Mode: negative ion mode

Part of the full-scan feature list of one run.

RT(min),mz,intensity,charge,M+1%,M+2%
0.15,137.010,4.3e1,-,-,-
0.71,500.910,4.0e2,-,-,-
0.71,502.912,3.6e2,-,-,-
0.71,386.936,2.4e2,-,-,-
0.71,614.890,1.6e2,-,-,-
0.71,616.885,1.5e2,1,60,44
0.71,388.935,1.2e2,-,-,-
0.71,746.847,9.2e1,-,-,-
0.71,728.869,7.3e1,-,-,-
0.71,115.988,6.3e1,-,-,-
0.71,762.832,4.4e1,-,-,-
0.71,146.961,4.1e1,-,-,-
0.71,776.798,3.9e1,-,-,-
0.72,272.953,8.0e2,-,-,-
0.72,288.933,4.0e2,1,21,21
0.72,114.986,3.0e2,-,-,-
0.72,402.912,3.0e2,1,30,-
0.72,274.955,2.7e2,-,-,-
0.72,516.890,2.6e2,-,-,-
0.72,273.958,2.6e2,-,-,-
0.72,501.914,2.5e2,-,-,-
0.72,174.953,1.9e2,-,-,-
0.72,518.890,1.7e2,-,-,-
0.72,517.890,1.5e2,-,-,-
0.72,630.869,1.4e2,-,-,-
0.72,387.937,1.2e2,-,-,-
0.72,615.891,1.1e2,-,-,-
0.72,631.868,1.0e2,-,-,-
0.72,532.866,9.8e1,-,-,-
0.72,418.889,7.7e1,-,-,-
0.72,646.843,7.5e1,-,-,-
0.72,760.820,7.0e1,1,75,-
0.72,116.986,6.7e1,-,-,-
0.72,748.835,4.9e1,-,-,-
0.72,534.863,4.9e1,-,-,-
0.72,858.834,4.8e1,-,-,-
0.72,648.840,4.2e1,-,-,-
0.73,130.976,8.2e1,-,-,-
0.76,242.936,7.5e2,-,-,-
0.76,158.974,7.5e2,-,-,-
0.76,245.060,1.7e2,-,-,-
0.76,159.979,1.6e2,-,-,-
0.76,160.975,1.5e2,-,-,-
0.77,410.859,5.0e2,-,-,-
0.77,412.858,1.8e2,-,-,-
0.77,215.043,1.4e2,-,-,-
0.77,145.932,7.6e1,-,-,-
0.77,190.928,6.4e1,-,-,-
0.78,296.877,1.4e3,-,-,-
0.78,548.758,9.9e2,-,-,-
0.78,464.798,9.2e2,-,-,-
0.78,632.719,7.9e2,-,-,-
0.78,716.679,7.0e2,-,-,-
0.78,800.639,6.8e2,-,-,-
0.78,884.600,5.1e2,-,-,-
0.78,718.677,4.7e2,-,-,-
0.78,802.645,4.7e2,-,-,-
0.78,634.718,4.5e2,-,-,-
0.78,550.760,4.4e2,-,-,-
0.78,466.798,3.7e2,-,-,-
0.78,968.560,3.4e2,-,-,-
0.78,1054.518,3.3e2,-,-,-
0.78,1052.522,3.1e2,-,-,-
0.78,1136.485,2.7e2,-,-,-
0.78,1304.405,1.8e2,-,-,-
0.78,112.984,1.3e2,-,-,-
0.78,552.762,1.0e2,-,-,-
0.78,636.717,8.9e1,-,-,-
0.78,381.844,7.5e1,-,-,-
0.78,1518.327,6.8e1,-,-,-
0.79,212.918,4.5e2,-,-,-
0.79,1310.382,2.1e2,-,-,-
0.79,1224.423,9.6e1,-,-,-
0.79,214.918,9.5e1,-,-,-
0.79,1266.412,8.0e1,-,-,-
0.79,890.560,6.5e2,-,-,-
0.79,638.676,6.1e2,-,-,-
0.79,554.718,5.2e2,-,-,-
0.79,1060.481,3.1e2,-,-,-
0.79,130.958,2.8e2,-,-,-
0.79,129.963,8.0e1,-,-,-
0.80,128.956,2.9e3,-,-,-
0.80,812.563,4.3e2,-,-,-
0.80,728.601,4.0e2,-,-,-
0.80,896.525,3.4e2,-,-,-
0.80,730.597,2.8e2,-,-,-
0.80,341.025,6.6e1,-,-,-
0.81,257.063,2.9e2,-,-,-
0.81,131.082,2.2e2,-,-,-
0.81,598.861,9.0e1,-,-,-
0.81,706.665,5.3e1,-,-,-
0.82,173.101,7.7e2,-,-,-
0.82,104.033,6.6e2,-,-,-
0.83,131.043,8.1e2,-,-,-
0.83,110.899,2.8e2,-,-,-
0.83,680.641,5.5e1,-,-,-
0.84,132.028,1.2e3,-,-,-
0.84,333.056,2.3e2,-,-,-
0.85,208.054,5.5e2,-,-,-
0.85,232.897,2.5e2,-,-,-
0.85,127.050,2.0e2,-,-,-
0.85,640.690,1.9e2,-,-,-
0.85,350.821,1.4e2,-,-,-
0.85,776.625,1.3e2,-,-,-
0.85,128.034,1.1e2,-,-,-
0.85,486.745,1.0e2,-,-,-
0.85,602.735,9.9e1,-,-,-
0.85,466.806,8.8e1,-,-,-
0.85,642.680,7.7e1,-,-,-
0.85,197.915,3.3e2,-,-,-
0.85,146.043,1.5e2,-,-,-
0.85,469.778,1.4e2,-,-,-
0.85,259.021,1.3e2,-,-,-
0.85,570.732,1.1e2,-,-,-
0.85,542.700,6.0e1,-,-,-
0.85,530.883,5.2e1,-,-,-
0.86,333.845,7.2e1,-,-,-
0.88,353.088,1.3e2,-,-,-
0.88,165.040,7.7e1,-,-,-
0.88,107.992,7.2e1,-,-,-
0.88,124.983,4.2e1,-,-,-
0.89,602.997,1.2e2,-,-,-
0.90,261.070,1.3e2,-,-,-
0.90,135.027,6.8e1,-,-,-
0.90,299.025,5.4e1,-,-,-
0.91,316.738,2.0e2,-,-,-
0.91,700.967,1.0e2,-,-,-
0.91,318.733,1.0e2,-,-,-
0.91,126.904,6.4e1,-,-,-
0.92,565.040,5.7e2,1,18,-
0.92,232.890,1.9e2,-,-,-
0.92,262.057,1.8e2,-,-,-
0.93,575.009,2.2e2,-,-,-
0.93,606.067,1.7e2,-,-,-
0.94,718.144,1.7e3,1,29,17
0.94,439.076,1.4e3,-,-,-
0.94,601.127,4.4e2,1,21,-
0.94,404.100,4.1e2,-,-,-
0.94,566.147,3.8e2,-,-,-
0.94,781.195,2.9e2,-,-,-
0.94,194.928,2.1e2,-,-,-
0.94,474.002,1.8e2,-,-,-
0.94,441.077,9.6e1,-,-,-
0.94,323.025,4.8e1,-,-,-
0.95,423.027,2.2e3,-,-,-
0.95,424.018,2.2e3,-,-,-
0.95,845.047,1.6e3,1,30,35
0.95,837.014,1.5e3,1,31,36
0.95,764.131,1.5e3,1,32,-
0.95,799.059,1.5e3,1,28,32
0.95,378.031,1.2e3,-,-,-
0.95,883.004,1.2e3,1,31,42
0.95,341.103,7.7e2,1,17,-
0.95,926.183,7.0e2,1,38,-
0.95,880.197,6.1e2,-,-,-
0.95,791.027,4.7e2,1,33,39
0.95,358.023,4.1e2,-,-,-
0.95,501.979,3.7e2,-,-,-
0.95,753.075,2.0e2,-,-,-
0.95,519.993,2.0e2,-,-,-
0.95,900.060,1.6e2,1,41,-
0.95,1225.121,1.4e2,-,-,-
0.95,1085.122,1.3e2,-,-,-
0.95,1306.041,1.1e2,-,-,-
0.95,841.013,1.1e2,-,-,-
0.95,1227.109,7.7e1,-,-,-
0.95,1343.180,7.0e1,-,-,-
0.95,643.168,5.5e1,-,-,-
0.95,1216.075,5.4e1,-,-,-
0.95,817.043,4.9e1,-,-,-
0.95,360.023,4.9e1,-,-,-
0.95,913.247,4.1e1,-,-,-
0.95,523.969,4.0e1,-,-,-
0.96,540.047,1.4e2,-,-,-
0.96,503.155,1.4e2,-,-,-
0.96,426.017,1.4e2,-,-,-
0.96,476.992,1.2e2,-,-,-
0.96,179.053,1.0e2,-,-,-
0.96,1062.124,9.4e1,-,-,-
0.96,983.970,5.0e1,-,-,-
0.96,495.965,5.0e1,-,-,-
0.96,535.033,4.9e1,-,-,-
0.96,557.945,5.4e2,1,18,30
0.96,522.972,2.8e2,-,-,-
0.96,337.074,1.0e2,-,-,-
0.96,1018.925,9.4e1,1,37,75
0.96,1036.005,4.4e1,-,-,-
0.97,693.869,1.1e2,-,-,-
0.98,133.012,1.7e2,-,-,-
0.99,115.002,1.2e2,-,-,-
1.00,232.885,1.3e2,-,-,-
1.00,693.877,1.2e2,-,-,-
1.00,647.883,7.8e1,-,-,-
1.00,602.997,6.0e1,-,-,-
1.00,695.875,5.6e1,-,-,-
1.16,601.128,7.9e1,-,-,-
1.18,503.158,1.4e2,-,-,-
1.19,306.073,2.9e2,1,17,-
1.19,344.029,1.3e2,-,-,-
1.21,359.993,9.3e1,-,-,-
